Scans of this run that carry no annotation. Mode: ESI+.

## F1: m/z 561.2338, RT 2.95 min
[561.2367, 100]; [543.4787, 14]; [419.3804, 10]; [525.4716, 8]; [283.2265, 6]; [319.2214, 6]; [449.3781, 4]; [163.1092, 4]; [279.2323, 4]; [543.3854, 3]

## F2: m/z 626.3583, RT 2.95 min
[626.3668, 100]; [88.1119, 13]; [609.4560, 7]; [591.4628, 6]; [433.3664, 6]; [609.5052, 5]; [619.4893, 3]; [591.5154, 3]; [609.4052, 2]; [59.0620, 2]

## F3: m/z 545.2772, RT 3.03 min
[435.1711, 100]; [545.2835, 51]; [229.0024, 29]; [183.0423, 14]; [379.1074, 11]; [321.2451, 4]; [165.0320, 4]

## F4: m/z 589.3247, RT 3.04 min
[589.3272, 100]; [59.0630, 16]; [531.2585, 1]; [572.5042, 1]

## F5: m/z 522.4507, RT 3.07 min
[505.4186, 100]; [487.4128, 35]; [469.4007, 25]; [184.0734, 13]; [481.2168, 12]; [451.3776, 10]; [504.4219, 8]; [393.3004, 7]; [392.3632, 7]; [504.3506, 6]

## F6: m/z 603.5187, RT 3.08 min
[323.2744, 100]; [585.4947, 20]; [543.3618, 11]; [325.2599, 9]; [321.2619, 9]; [305.2678, 5]; [586.3289, 5]; [322.2612, 4]; [541.3331, 4]; [59.0626, 4]

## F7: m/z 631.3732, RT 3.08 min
[631.3747, 100]; [59.0625, 5]; [455.3602, 2]; [455.3344, 2]; [595.4258, 2]; [353.2563, 1]; [353.2961, 1]; [614.4261, 1]; [613.4556, 1]

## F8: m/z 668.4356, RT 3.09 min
[668.4431, 100]; [608.4894, 16]; [309.2135, 8]; [59.0626, 6]; [390.2985, 5]; [323.2201, 3]; [71.0623, 3]

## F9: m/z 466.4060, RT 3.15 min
[431.2642, 100]; [449.3855, 74]; [406.2339, 64]; [324.2309, 56]; [431.3529, 36]; [323.2292, 34]; [425.3044, 22]; [384.2530, 21]; [403.3694, 19]; [403.3430, 18]

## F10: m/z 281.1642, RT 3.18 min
[151.0279, 100]; [150.0258, 88]; [149.0231, 53]; [281.1630, 30]; [207.0927, 16]; [206.0920, 7]; [205.0836, 4]; [121.0308, 4]; [263.2349, 4]; [122.0312, 3]

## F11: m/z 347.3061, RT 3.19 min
[347.3091, 100]; [329.2993, 99]; [255.2536, 32]; [269.9615, 16]; [209.9467, 15]; [254.2603, 10]; [96.0947, 8]; [133.0646, 7]; [85.0995, 6]; [59.0624, 6]

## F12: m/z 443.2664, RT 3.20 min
[323.2261, 100]; [443.2607, 79]; [309.2101, 41]; [383.2491, 24]; [341.2379, 4]; [383.2889, 4]

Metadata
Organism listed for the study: Homo sapiens
This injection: clinical group: Diabetic; method: reversed-phase LC-MS QTOF positive mode; neuropathy: Neuropathy
Data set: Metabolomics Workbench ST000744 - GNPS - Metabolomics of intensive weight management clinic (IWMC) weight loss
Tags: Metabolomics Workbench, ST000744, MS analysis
